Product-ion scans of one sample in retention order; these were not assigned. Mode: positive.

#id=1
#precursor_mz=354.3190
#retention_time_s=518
1. 75.028;15
2. 77.005;8
3. 78.047;3
4. 79.025;3
5. 85.046;5
6. 85.101;4
7. 93.037;5
8. 95.014;4
9. 97.101;2
10. 117.074;9
11. 119.083;2
12. 131.088;9
13. 147.092;3
14. 148.090;3
15. 159.121;3
16. 181.198;3
17. 295.281;6
18. 313.262;2
19. 313.292;8
20. 314.296;6
21. 329.281;3
22. 331.304;70
23. 331.686;2
24. 332.303;23
25. 333.300;7
26. 349.315;14
27. 350.324;4
28. 354.319;100

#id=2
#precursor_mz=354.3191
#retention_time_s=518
1. 75.025;8
2. 77.005;9
3. 91.056;3
4. 93.033;2
5. 95.016;9
6. 99.065;4
7. 113.078;3
8. 117.073;13
9. 127.091;3
10. 131.089;8
11. 135.087;2
12. 147.083;7
13. 149.097;3
14. 295.276;2
15. 313.294;12
16. 314.298;5
17. 331.303;69
18. 332.305;17
19. 333.299;5
20. 349.313;9
21. 350.317;3
22. 354.318;100

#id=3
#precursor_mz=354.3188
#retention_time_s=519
1. 75.025;10
2. 77.006;13
3. 95.014;14
4. 99.059;3
5. 111.060;3
6. 113.079;5
7. 117.072;11
8. 131.090;7
9. 135.085;3
10. 147.083;6
11. 149.101;7
12. 269.233;3
13. 295.286;5
14. 313.295;11
15. 314.300;3
16. 331.304;82
17. 332.306;28
18. 333.299;4
19. 349.315;11
20. 350.321;5
21. 354.318;100

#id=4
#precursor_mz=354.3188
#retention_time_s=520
1. 75.025;10
2. 77.005;6
3. 95.016;5
4. 99.061;3
5. 107.052;5
6. 117.072;6
7. 131.089;13
8. 135.085;4
9. 147.085;4
10. 161.104;4
11. 313.297;13
12. 314.295;3
13. 331.304;82
14. 332.303;24
15. 333.305;4
16. 345.219;3
17. 349.311;13
18. 350.319;5
19. 354.320;100

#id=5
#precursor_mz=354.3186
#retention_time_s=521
1. 75.026;9
2. 77.006;6
3. 79.021;4
4. 85.104;4
5. 95.015;12
6. 99.062;4
7. 117.072;15
8. 129.074;3
9. 131.090;10
10. 135.084;5
11. 147.084;7
12. 149.101;6
13. 313.288;9
14. 314.290;7
15. 331.303;100
16. 332.303;19
17. 333.312;4
18. 349.310;20
19. 350.319;9
20. 354.318;95

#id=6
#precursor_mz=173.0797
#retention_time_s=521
1. 140.956;8
2. 149.938;7
3. 155.106;9
4. 168.997;5
5. 169.955;6
6. 173.079;100

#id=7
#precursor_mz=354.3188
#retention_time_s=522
1. 75.024;3
2. 77.006;5
3. 83.085;3
4. 93.037;5
5. 95.018;10
6. 111.116;2
7. 117.071;5
8. 121.065;4
9. 131.089;9
10. 132.988;2
11. 135.080;3
12. 145.108;3
13. 147.080;4
14. 163.114;2
15. 165.096;2
16. 177.130;2
17. 257.096;3
18. 265.237;3
19. 295.278;4
20. 313.295;20
21. 331.303;75
22. 332.257;3
23. 332.304;34
24. 333.293;4
25. 349.316;30
26. 350.317;3
27. 354.319;100

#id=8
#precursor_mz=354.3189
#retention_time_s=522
1. 75.025;5
2. 77.005;12
3. 85.047;6
4. 93.036;4
5. 95.016;13
6. 99.061;3
7. 103.057;8
8. 117.072;14
9. 125.061;3
10. 129.075;3
11. 131.094;7
12. 132.093;3
13. 135.081;6
14. 143.088;3
15. 149.102;5
16. 153.163;3
17. 220.183;3
18. 253.294;3
19. 295.282;4
20. 296.288;4
21. 313.292;23
22. 314.300;9
23. 315.304;3
24. 331.305;82
25. 332.306;24
26. 333.306;8
27. 349.318;21
28. 354.319;100

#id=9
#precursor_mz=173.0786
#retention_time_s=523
1. 130.062;28
2. 131.030;8
3. 133.928;5
4. 149.930;4
5. 153.931;6
6. 153.954;7
7. 165.968;7
8. 173.078;100

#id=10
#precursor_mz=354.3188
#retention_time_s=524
1. 75.026;16
2. 77.006;12
3. 95.016;15
4. 97.100;5
5. 99.063;6
6. 101.060;5
7. 111.112;3
8. 113.028;6
9. 113.077;5
10. 117.073;15
11. 121.066;4
12. 125.129;6
13. 131.088;17
14. 135.080;5
15. 147.084;6
16. 149.097;4
17. 153.090;3
18. 163.113;4
19. 167.117;4
20. 295.286;4
21. 313.292;14
22. 314.303;5
23. 331.303;100
24. 332.305;18
25. 333.310;8
26. 349.318;14
27. 350.315;5
28. 354.319;98

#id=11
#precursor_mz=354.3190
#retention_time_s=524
1. 75.025;4
2. 83.087;3
3. 95.015;12
4. 99.061;3
5. 111.119;3
6. 113.027;3
7. 117.069;8
8. 131.089;12
9. 147.082;6
10. 295.287;3
11. 313.290;17
12. 314.295;6
13. 331.303;87
14. 332.253;3
15. 332.304;29
16. 333.309;4
17. 349.312;19
18. 350.318;3
19. 354.319;100

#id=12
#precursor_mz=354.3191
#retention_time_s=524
1. 75.027;6
2. 79.022;3
3. 95.015;4
4. 107.050;3
5. 113.077;3
6. 117.074;10
7. 131.089;11
8. 135.085;7
9. 145.106;6
10. 147.080;3
11. 149.100;3
12. 164.932;2
13. 177.132;3
14. 295.288;4
15. 313.264;3
16. 313.294;15
17. 314.298;4
18. 331.227;3
19. 331.303;81
20. 332.304;19
21. 333.312;5
22. 349.312;10
23. 350.313;4
24. 354.319;100

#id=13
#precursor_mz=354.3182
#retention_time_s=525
1. 75.025;8
2. 77.005;6
3. 79.020;3
4. 95.015;8
5. 99.062;4
6. 113.029;4
7. 113.078;3
8. 117.072;13
9. 119.070;4
10. 131.090;15
11. 132.090;6
12. 135.084;3
13. 145.105;6
14. 147.082;7
15. 149.105;3
16. 295.290;3
17. 313.292;18
18. 314.284;3
19. 331.304;84
20. 332.308;19
21. 333.309;4
22. 349.314;13
23. 354.319;100

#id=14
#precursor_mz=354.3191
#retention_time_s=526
1. 75.027;11
2. 77.004;18
3. 81.101;3
4. 83.085;3
5. 93.036;5
6. 95.015;9
7. 99.063;4
8. 107.052;4
9. 113.070;3
10. 117.073;13
11. 118.072;4
12. 131.089;17
13. 135.080;6
14. 147.085;13
15. 150.102;2
16. 203.180;2
17. 208.176;2
18. 301.244;2
19. 313.296;21
20. 331.301;67
21. 332.306;18
22. 332.368;3
23. 333.308;3
24. 342.126;3
25. 349.312;10
26. 350.313;4
27. 352.318;2
28. 354.318;100

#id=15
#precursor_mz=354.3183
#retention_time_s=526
1. 75.026;7
2. 77.005;14
3. 79.021;5
4. 93.044;4
5. 95.015;7
6. 96.089;4
7. 103.058;6
8. 107.058;4
9. 113.035;3
10. 113.080;6
11. 117.055;4
12. 117.074;18
13. 121.067;5
14. 131.089;18
15. 132.088;3
16. 133.087;4
17. 147.083;8
18. 213.190;3
19. 294.728;4
20. 313.293;19
21. 331.303;73
22. 332.205;3
23. 332.256;4
24. 332.299;14
25. 343.767;4
26. 349.312;13
27. 350.318;10
28. 354.320;100

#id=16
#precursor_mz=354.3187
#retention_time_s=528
1. 75.024;6
2. 77.004;8
3. 95.016;8
4. 111.062;3
5. 117.071;10
6. 121.069;4
7. 131.088;17
8. 135.082;3
9. 147.082;5
10. 149.101;3
11. 165.090;3
12. 255.070;3
13. 285.259;3
14. 313.291;17
15. 314.304;4
16. 331.251;3
17. 331.306;85
18. 332.309;22
19. 333.302;3
20. 349.316;8
21. 350.301;4
22. 354.319;100

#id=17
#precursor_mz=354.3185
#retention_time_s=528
1. 75.027;6
2. 77.004;7
3. 85.102;3
4. 93.037;4
5. 95.016;13
6. 97.099;5
7. 99.061;3
8. 107.052;3
9. 113.077;3
10. 117.074;15
11. 118.075;3
12. 121.068;3
13. 131.090;9
14. 135.084;5
15. 145.103;4
16. 147.082;8
17. 149.100;4
18. 313.295;20
19. 314.288;4
20. 331.243;3
21. 331.302;81
22. 332.301;22
23. 349.316;15
24. 350.316;3
25. 354.320;100

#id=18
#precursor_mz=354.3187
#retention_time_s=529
1. 75.025;6
2. 77.005;15
3. 85.100;3
4. 95.015;11
5. 97.031;4
6. 97.046;4
7. 97.100;3
8. 99.061;5
9. 103.056;4
10. 107.052;4
11. 113.024;5
12. 117.073;10
13. 118.082;4
14. 121.067;6
15. 131.088;13
16. 133.064;3
17. 135.086;3
18. 147.080;4
19. 149.100;5
20. 265.228;3
21. 295.277;5
22. 313.287;12
23. 331.301;82
24. 332.306;41
25. 333.305;7
26. 349.312;12
27. 350.321;8
28. 354.319;100

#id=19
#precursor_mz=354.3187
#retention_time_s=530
1. 75.027;3
2. 77.006;5
3. 93.037;8
4. 94.042;3
5. 95.016;4
6. 107.053;4
7. 108.054;3
8. 113.081;6
9. 115.059;3
10. 117.074;16
11. 118.076;5
12. 127.094;4
13. 131.087;10
14. 132.090;3
15. 135.086;4
16. 139.076;2
17. 147.084;13
18. 149.098;3
19. 151.116;2
20. 161.100;4
21. 255.897;3
22. 295.282;4
23. 313.291;22
24. 331.301;79
25. 332.303;20
26. 349.315;12
27. 350.321;5
28. 354.317;100

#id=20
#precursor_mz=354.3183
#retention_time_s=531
1. 75.026;14
2. 77.006;6
3. 93.038;7
4. 95.017;12
5. 99.060;3
6. 107.053;6
7. 113.025;9
8. 117.072;20
9. 118.073;3
10. 119.087;3
11. 121.066;3
12. 122.070;3
13. 131.090;22
14. 135.084;6
15. 147.083;5
16. 149.098;5
17. 178.126;3
18. 226.250;3
19. 231.213;5
20. 310.740;3
21. 313.295;13
22. 314.292;5
23. 331.301;82
24. 332.308;17
25. 343.293;3
26. 349.317;18
27. 350.315;4
28. 354.319;100

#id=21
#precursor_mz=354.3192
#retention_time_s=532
1. 75.026;7
2. 77.006;8
3. 89.043;4
4. 95.016;5
5. 97.046;4
6. 97.101;3
7. 103.058;4
8. 107.052;4
9. 111.062;3
10. 113.080;3
11. 117.072;7
12. 118.079;3
13. 121.068;5
14. 131.090;11
15. 135.085;5
16. 145.106;5
17. 149.099;4
18. 257.226;3
19. 295.277;6
20. 313.294;19
21. 331.303;94
22. 332.304;22
23. 333.303;7
24. 349.318;9
25. 354.320;100

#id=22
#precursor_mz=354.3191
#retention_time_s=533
1. 75.012;3
2. 75.026;20
3. 76.027;5
4. 77.005;11
5. 93.037;6
6. 95.018;13
7. 97.046;3
8. 111.115;3
9. 117.074;12
10. 121.068;3
11. 125.134;3
12. 129.056;3
13. 131.089;8
14. 133.083;3
15. 147.081;3
16. 191.154;3
17. 239.231;3
18. 313.291;11
19. 329.293;3
20. 331.052;3
21. 331.304;83
22. 332.307;28
23. 334.306;3
24. 336.823;3
25. 345.975;3
26. 349.314;7
27. 350.322;5
28. 354.318;100

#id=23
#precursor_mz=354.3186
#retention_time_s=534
1. 75.026;8
2. 77.003;11
3. 79.021;2
4. 85.103;4
5. 89.041;6
6. 93.037;8
7. 95.014;8
8. 95.084;3
9. 97.046;2
10. 117.073;13
11. 129.072;3
12. 131.088;9
13. 135.083;5
14. 145.106;8
15. 147.084;3
16. 149.100;3
17. 167.181;3
18. 253.290;3
19. 295.282;7
20. 313.291;18
21. 331.302;75
22. 332.304;12
23. 333.298;3
24. 349.313;13
25. 354.319;100

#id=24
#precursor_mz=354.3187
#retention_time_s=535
1. 75.025;10
2. 77.003;5
3. 78.007;3
4. 79.021;5
5. 93.037;3
6. 95.016;9
7. 99.064;5
8. 111.124;3
9. 113.080;4
10. 117.076;9
11. 121.029;3
12. 131.089;7
13. 135.082;10
14. 148.078;4
15. 161.095;3
16. 161.106;4
17. 182.043;3
18. 182.128;3
19. 213.134;3
20. 313.290;12
21. 330.865;3
22. 331.303;90
23. 332.304;19
24. 335.942;3
25. 347.015;3
26. 349.315;23
27. 350.316;10
28. 354.319;100

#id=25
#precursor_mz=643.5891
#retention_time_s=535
1. 118.996;4
2. 121.009;3
3. 122.011;3
4. 137.009;17
5. 138.971;2
6. 153.004;12
7. 155.019;11
8. 171.016;39
9. 172.013;3
10. 173.014;3
11. 185.123;2
12. 205.113;2
13. 280.914;2
14. 299.930;2
15. 391.305;30
16. 392.308;12
17. 409.302;2
18. 413.085;2
19. 422.797;2
20. 459.278;2
21. 497.377;2
22. 581.036;2
23. 599.962;2
24. 624.221;2
25. 628.017;2
26. 633.724;2
27. 635.899;2
28. 643.586;100

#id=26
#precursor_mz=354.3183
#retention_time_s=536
1. 75.025;7
2. 77.006;5
3. 94.033;3
4. 95.014;6
5. 103.054;3
6. 107.054;4
7. 113.079;4
8. 117.075;9
9. 121.066;6
10. 123.120;3
11. 131.088;4
12. 147.082;5
13. 275.247;3
14. 313.290;25
15. 331.303;100
16. 332.307;12
17. 349.309;8
18. 354.318;85

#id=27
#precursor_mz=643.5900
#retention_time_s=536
1. 121.013;3
2. 137.008;6
3. 138.005;2
4. 139.007;4
5. 140.905;3
6. 153.001;10
7. 154.009;2
8. 154.998;2
9. 155.019;6
10. 156.019;3
11. 171.014;48
12. 173.011;10
13. 179.059;3
14. 183.149;2
15. 203.102;2
16. 212.041;2
17. 239.866;3
18. 269.947;2
19. 374.294;2
20. 391.305;28
21. 392.311;12
22. 393.303;3
23. 417.220;3
24. 430.840;3
25. 537.496;2
26. 584.656;2
27. 641.392;2
28. 643.591;100

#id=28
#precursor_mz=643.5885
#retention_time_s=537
1. 121.015;4
2. 134.925;3
3. 137.009;20
4. 139.024;4
5. 139.058;3
6. 140.008;2
7. 153.004;19
8. 154.008;3
9. 155.020;15
10. 157.021;2
11. 171.015;55
12. 172.014;5
13. 173.011;5
14. 175.056;2
15. 195.087;2
16. 321.692;2
17. 341.173;2
18. 391.307;47
19. 392.312;17
20. 393.307;2
21. 396.881;3
22. 407.734;2
23. 408.307;6
24. 423.782;2
25. 559.354;2
26. 601.461;2
27. 641.481;4
28. 643.587;100

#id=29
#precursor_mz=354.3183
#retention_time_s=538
1. 75.026;4
2. 77.005;6
3. 93.038;4
4. 95.016;9
5. 99.063;3
6. 111.064;4
7. 113.080;3
8. 117.073;5
9. 127.091;3
10. 131.090;17
11. 149.102;7
12. 163.118;3
13. 216.925;4
14. 226.955;3
15. 251.276;3
16. 311.277;3
17. 313.290;15
18. 314.291;6
19. 331.262;3
20. 331.303;86
21. 332.306;24
22. 333.298;6
23. 349.271;3
24. 349.314;12
25. 354.321;100

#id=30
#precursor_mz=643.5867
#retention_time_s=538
1. 121.011;13
2. 137.009;19
3. 138.001;3
4. 153.005;18
5. 154.961;3
6. 155.023;19
7. 157.017;5
8. 171.015;87
9. 172.015;8
10. 173.014;6
11. 192.198;3
12. 204.024;3
13. 335.983;3
14. 340.290;3
15. 354.090;3
16. 391.308;44
17. 392.314;11
18. 393.307;5
19. 407.299;3
20. 408.308;3
21. 409.292;3
22. 462.365;3
23. 485.980;3
24. 577.449;3
25. 641.497;3
26. 643.587;100

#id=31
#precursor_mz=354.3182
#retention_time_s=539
1. 75.026;4
2. 93.038;4
3. 95.016;4
4. 97.103;5
5. 99.065;4
6. 117.073;7
7. 131.087;3
8. 135.081;3
9. 147.085;5
10. 295.282;4
11. 313.294;15
12. 331.303;98
13. 332.304;23
14. 333.315;4
15. 349.312;15
16. 350.317;7
17. 354.317;100

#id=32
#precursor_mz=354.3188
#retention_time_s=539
1. 75.028;8
2. 77.004;8
3. 95.015;7
4. 111.119;3
5. 113.079;3
6. 117.071;9
7. 131.090;7
8. 139.151;3
9. 147.084;4
10. 161.096;3
11. 163.117;3
12. 229.082;3
13. 295.277;5
14. 313.293;16
15. 314.292;3
16. 331.304;86
17. 332.304;27
18. 333.306;4
19. 349.315;12
20. 350.317;3
21. 354.320;100

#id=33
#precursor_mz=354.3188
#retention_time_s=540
1. 75.027;7
2. 77.004;7
3. 93.034;6
4. 95.017;16
5. 99.063;3
6. 103.057;7
7. 111.114;5
8. 117.074;8
9. 127.091;4
10. 131.087;9
11. 147.084;6
12. 159.121;3
13. 229.984;3
14. 269.224;4
15. 313.299;14
16. 331.304;84
17. 332.306;10
18. 333.305;4
19. 349.312;19
20. 350.325;4
21. 354.319;100

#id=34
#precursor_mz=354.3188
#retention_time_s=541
1. 75.026;7
2. 77.003;10
3. 85.102;6
4. 93.036;4
5. 94.041;3
6. 95.016;8
7. 117.074;9
8. 125.063;3
9. 131.088;4
10. 145.096;3
11. 147.084;5
12. 149.103;4
13. 295.281;5
14. 313.294;15
15. 314.292;3
16. 329.290;3
17. 331.302;86
18. 332.303;19
19. 349.309;20
20. 350.310;3
21. 354.318;100

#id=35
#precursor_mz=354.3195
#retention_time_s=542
1. 75.025;9
2. 77.006;9
3. 81.033;4
4. 83.090;5
5. 85.102;6
6. 93.036;14
7. 95.015;13
8. 97.048;3
9. 117.073;20
10. 127.096;4
11. 131.089;24
12. 137.075;5
13. 139.077;4
14. 145.103;3
15. 147.084;10
16. 149.102;4
17. 153.095;3
18. 217.000;3
19. 287.253;3
20. 289.251;4
21. 293.260;5
22. 313.288;12
23. 314.297;4
24. 331.303;74
25. 332.305;27
26. 333.300;4
27. 349.311;17
28. 354.319;100

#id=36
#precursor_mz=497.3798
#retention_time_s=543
1. 132.993;5
2. 171.019;13
3. 172.011;5
4. 226.951;6
5. 265.101;4
6. 269.165;7
7. 270.087;5
8. 287.167;6
9. 299.871;12
10. 329.671;6
11. 341.903;6
12. 410.191;6
13. 437.301;5
14. 439.353;8
15. 450.274;8
16. 475.402;10
17. 478.293;8
18. 494.265;6
19. 494.360;6
20. 495.342;6
21. 497.383;100

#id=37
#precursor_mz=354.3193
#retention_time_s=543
1. 75.026;7
2. 77.004;5
3. 80.021;2
4. 83.091;2
5. 93.038;5
6. 95.016;9
7. 107.054;7
8. 117.074;6
9. 118.076;3
10. 121.069;3
11. 131.091;8
12. 132.087;3
13. 132.153;2
14. 133.085;3
15. 145.100;3
16. 149.100;8
17. 150.104;2
18. 169.138;3
19. 173.135;2
20. 195.209;3
21. 231.214;3
22. 313.291;10
23. 331.303;56
24. 332.303;20
25. 346.161;2
26. 349.310;17
27. 350.316;2
28. 354.319;100

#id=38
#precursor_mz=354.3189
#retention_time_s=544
1. 75.027;7
2. 77.006;7
3. 89.041;3
4. 93.036;3
5. 95.015;8
6. 99.062;6
7. 103.056;3
8. 113.080;3
9. 117.073;12
10. 121.068;3
11. 131.090;8
12. 195.142;3
13. 295.282;4
14. 313.292;12
15. 314.295;4
16. 331.304;93
17. 332.306;22
18. 349.316;22
19. 350.317;5
20. 354.318;100

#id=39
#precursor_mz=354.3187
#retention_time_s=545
1. 77.005;5
2. 95.016;8
3. 96.013;3
4. 99.064;6
5. 107.052;3
6. 112.119;2
7. 113.028;4
8. 117.073;12
9. 118.074;2
10. 127.093;3
11. 131.088;12
12. 147.081;10
13. 149.102;6
14. 165.098;3
15. 226.947;2
16. 244.083;2
17. 313.293;12
18. 314.294;4
19. 331.302;77
20. 332.308;12
21. 333.296;4
22. 347.930;4
23. 349.310;13
24. 350.317;5
25. 354.319;100

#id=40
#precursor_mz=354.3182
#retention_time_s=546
1. 75.026;10
2. 77.004;8
3. 79.020;6
4. 93.035;9
5. 95.017;7
6. 103.055;4
7. 107.052;4
8. 113.076;6
9. 117.072;15
10. 118.073;4
11. 131.088;28
12. 133.093;5
13. 145.104;5
14. 146.112;4
15. 147.081;5
16. 149.098;8
17. 153.098;4
18. 246.248;5
19. 285.272;4
20. 289.260;4
21. 296.288;5
22. 313.291;25
23. 331.306;88
24. 332.302;26
25. 349.313;26
26. 350.324;7
27. 350.849;4
28. 354.318;100

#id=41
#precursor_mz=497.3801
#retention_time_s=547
1. 79.054;9
2. 80.946;8
3. 168.044;20
4. 170.931;6
5. 203.057;7
6. 241.049;8
7. 241.970;7
8. 254.823;6
9. 280.887;9
10. 328.181;9
11. 381.297;6
12. 386.024;5
13. 397.805;9
14. 431.760;13
15. 441.236;9
16. 442.731;9
17. 452.241;6
18. 456.732;6
19. 461.139;7
20. 462.153;9
21. 464.180;7
22. 468.680;6
23. 475.410;10
24. 475.443;12
25. 480.439;7
26. 495.139;6
27. 495.371;8
28. 497.379;100

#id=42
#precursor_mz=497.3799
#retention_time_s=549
1. 82.942;7
2. 162.997;3
3. 171.014;5
4. 226.951;5
5. 229.111;5
6. 240.277;9
7. 267.063;5
8. 333.312;5
9. 369.789;4
10. 379.281;5
11. 381.812;6
12. 430.906;5
13. 433.034;7
14. 438.094;6
15. 453.980;5
16. 475.400;6
17. 476.398;4
18. 494.763;5
19. 495.161;7
20. 495.283;4
21. 495.335;6
22. 497.381;100

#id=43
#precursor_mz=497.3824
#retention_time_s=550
1. 146.104;9
2. 168.032;10
3. 212.036;11
4. 242.843;10
5. 242.909;7
6. 245.916;6
7. 263.115;8
8. 280.107;10
9. 294.944;5
10. 392.321;9
11. 399.798;9
12. 410.269;8
13. 421.230;8
14. 443.343;7
15. 450.829;6
16. 475.317;12
17. 475.410;7
18. 476.388;12
19. 495.223;6
20. 495.418;6
21. 497.381;100

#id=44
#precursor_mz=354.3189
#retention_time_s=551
1. 75.026;9
2. 77.004;5
3. 83.087;7
4. 95.017;5
5. 96.014;6
6. 104.916;3
7. 113.075;4
8. 117.072;16
9. 121.066;5
10. 129.074;6
11. 131.090;13
12. 135.067;5
13. 135.085;8
14. 143.085;5
15. 147.085;12
16. 149.100;5
17. 153.099;5
18. 226.947;6
19. 285.257;4
20. 295.275;3
21. 313.290;19
22. 323.676;4
23. 331.269;5
24. 331.302;80
25. 332.310;29
26. 333.305;5
27. 349.315;19
28. 354.319;100

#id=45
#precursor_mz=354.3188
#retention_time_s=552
1. 75.024;3
2. 77.005;7
3. 93.037;4
4. 95.015;7
5. 99.064;2
6. 107.049;2
7. 111.117;3
8. 113.078;3
9. 117.071;4
10. 121.069;2
11. 131.087;12
12. 135.078;2
13. 145.106;3
14. 147.085;3
15. 313.287;9
16. 314.292;3
17. 331.303;72
18. 331.789;2
19. 332.306;20
20. 333.300;5
21. 349.266;2
22. 349.315;11
23. 350.311;7
24. 351.304;2
25. 354.320;100

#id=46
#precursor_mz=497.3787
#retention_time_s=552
1. 121.102;4
2. 123.043;9
3. 155.014;6
4. 162.103;7
5. 168.040;11
6. 168.996;10
7. 171.012;7
8. 182.894;5
9. 195.065;4
10. 206.156;7
11. 281.899;6
12. 321.804;4
13. 326.857;5
14. 395.240;4
15. 401.839;6
16. 414.320;6
17. 438.116;4
18. 441.269;5
19. 455.692;5
20. 457.315;7
21. 458.197;6
22. 461.351;7
23. 470.885;7
24. 475.403;4
25. 495.223;6
26. 495.286;5
27. 495.839;5
28. 497.376;100

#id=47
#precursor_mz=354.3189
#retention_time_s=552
1. 75.026;12
2. 76.025;3
3. 77.004;12
4. 79.018;4
5. 85.102;5
6. 95.015;12
7. 107.053;4
8. 113.078;9
9. 117.072;7
10. 121.066;4
11. 127.092;4
12. 131.088;22
13. 135.086;5
14. 147.084;6
15. 285.257;3
16. 295.273;4
17. 313.292;13
18. 314.301;4
19. 331.304;100
20. 332.307;24
21. 349.316;16
22. 350.320;5
23. 354.318;97

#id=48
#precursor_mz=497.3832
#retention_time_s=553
1. 138.009;5
2. 168.029;4
3. 171.018;6
4. 223.119;5
5. 224.923;8
6. 226.831;5
7. 226.957;8
8. 281.805;6
9. 305.257;8
10. 307.798;7
11. 309.153;10
12. 319.185;4
13. 341.960;6
14. 343.780;3
15. 347.653;5
16. 359.270;7
17. 374.735;5
18. 375.198;5
19. 431.905;9
20. 441.392;3
21. 458.319;8
22. 475.232;4
23. 495.100;6
24. 495.363;4
25. 497.383;100

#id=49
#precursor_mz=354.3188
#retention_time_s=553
1. 75.022;4
2. 77.003;3
3. 95.015;8
4. 97.105;3
5. 107.053;5
6. 111.116;4
7. 113.074;4
8. 117.074;6
9. 118.074;4
10. 121.066;3
11. 145.104;3
12. 147.083;5
13. 153.094;4
14. 167.111;4
15. 227.171;3
16. 292.966;3
17. 295.291;4
18. 313.293;17
19. 314.297;6
20. 331.304;96
21. 332.242;3
22. 332.310;26
23. 333.300;4
24. 349.311;11
25. 350.318;3
26. 354.317;100

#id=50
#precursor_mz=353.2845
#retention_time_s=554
1. 75.025;23
2. 77.006;11
3. 78.005;4
4. 79.021;6
5. 79.053;4
6. 83.086;9
7. 93.037;12
8. 95.015;23
9. 97.099;5
10. 99.061;20
11. 103.036;5
12. 107.054;4
13. 111.115;6
14. 113.026;6
15. 113.078;6
16. 117.073;22
17. 127.092;9
18. 131.090;28
19. 149.099;6
20. 159.119;7
21. 167.120;5
22. 229.208;6
23. 313.293;31
24. 331.304;100
25. 332.247;7
26. 332.304;29
27. 349.312;14
28. 353.287;81

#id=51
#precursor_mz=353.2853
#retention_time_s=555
1. 75.025;13
2. 77.006;7
3. 93.037;9
4. 95.014;7
5. 97.048;5
6. 97.101;4
7. 99.060;3
8. 111.067;4
9. 113.080;3
10. 131.089;11
11. 135.088;4
12. 147.083;13
13. 149.100;12
14. 167.189;3
15. 208.221;3
16. 295.280;4
17. 313.288;15
18. 314.300;5
19. 331.301;100
20. 332.304;7
21. 349.273;3
22. 349.315;17
23. 350.319;5
24. 351.219;4
25. 353.285;71

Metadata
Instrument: maXis
Sample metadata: run type: blank
Project: CalTech murine model autism study
Repository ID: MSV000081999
